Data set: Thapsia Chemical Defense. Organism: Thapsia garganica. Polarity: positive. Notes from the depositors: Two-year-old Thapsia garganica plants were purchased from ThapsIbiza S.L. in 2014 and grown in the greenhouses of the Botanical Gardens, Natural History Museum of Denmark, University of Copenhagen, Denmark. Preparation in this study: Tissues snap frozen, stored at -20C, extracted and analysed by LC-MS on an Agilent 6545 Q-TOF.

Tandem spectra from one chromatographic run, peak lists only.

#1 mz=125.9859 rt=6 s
  40.9692 <100>
  40.9957 <4>
  56.9632 <14>
  67.9327 <18>

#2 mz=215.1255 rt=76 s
  55.9328 <58>
  55.9683 <7>
  56.9657 <76>
  72.0803 <90>
  98.9755 <100>
  99.0220 <10>
  115.0528 <79>
  115.0996 <5>
  131.1020 <23>
  142.0768 <43>
  144.9013 <56>
  153.0686 <69>

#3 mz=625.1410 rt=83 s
  142.0200 <2>
  245.1847 <5>
  266.1573 <2>
  287.0542 <39>
  287.2218 <3>
  288.0581 <2>
  449.1081 <7>
  463.0824 <2>
  625.1400 <100>

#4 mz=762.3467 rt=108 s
  384.1783 <100>
  385.1674 <7>
  400.1524 <6>
  401.1566 <87>
  402.1609 <6>
  762.3452 <44>

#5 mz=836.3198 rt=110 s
  385.1624 <100>
  386.1657 <88>
  429.1526 <15>
  430.1555 <13>

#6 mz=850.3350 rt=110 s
  399.1790 <4>
  429.1518 <100>
  430.1553 <92>
  443.1680 <85>
  444.1709 <97>
  850.3340 <99>

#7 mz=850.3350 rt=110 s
  385.1617 <15>
  386.1655 <12>
  399.1771 <17>
  400.1806 <13>
  429.1523 <100>
  430.1554 <87>
  443.1679 <92>
  444.1712 <94>

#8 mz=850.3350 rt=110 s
  385.1620 <100>
  386.1656 <82>
  399.1774 <83>
  400.1816 <68>
  429.1515 <19>
  430.1549 <18>
  443.1677 <16>
  444.1715 <12>

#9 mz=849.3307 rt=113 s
  186.2204 <5>
  385.1594 <10>
  399.1757 <4>
  429.1517 <98>
  430.1552 <6>
  443.1677 <100>
  444.1692 <5>
  541.2488 <4>
  849.3281 <73>

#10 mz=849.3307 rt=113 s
  385.1607 <15>
  399.1758 <16>
  428.2016 <7>
  429.1519 <100>
  429.2058 <10>
  443.1671 <88>
  444.1693 <4>

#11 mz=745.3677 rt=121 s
  383.1450 <11>
  384.1488 <12>
  384.1781 <100>
  385.1718 <7>

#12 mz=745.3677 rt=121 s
  116.0694 <5>
  188.0298 <9>
  204.0389 <5>
  215.0300 <4>
  231.0999 <6>
  246.0372 <4>
  247.0455 <100>
  248.0485 <11>
  341.1708 <8>
  366.1402 <7>
  383.1462 <47>
  384.1782 <86>
  385.1625 <13>
  398.1916 <15>
  400.2014 <5>
  600.2794 <4>
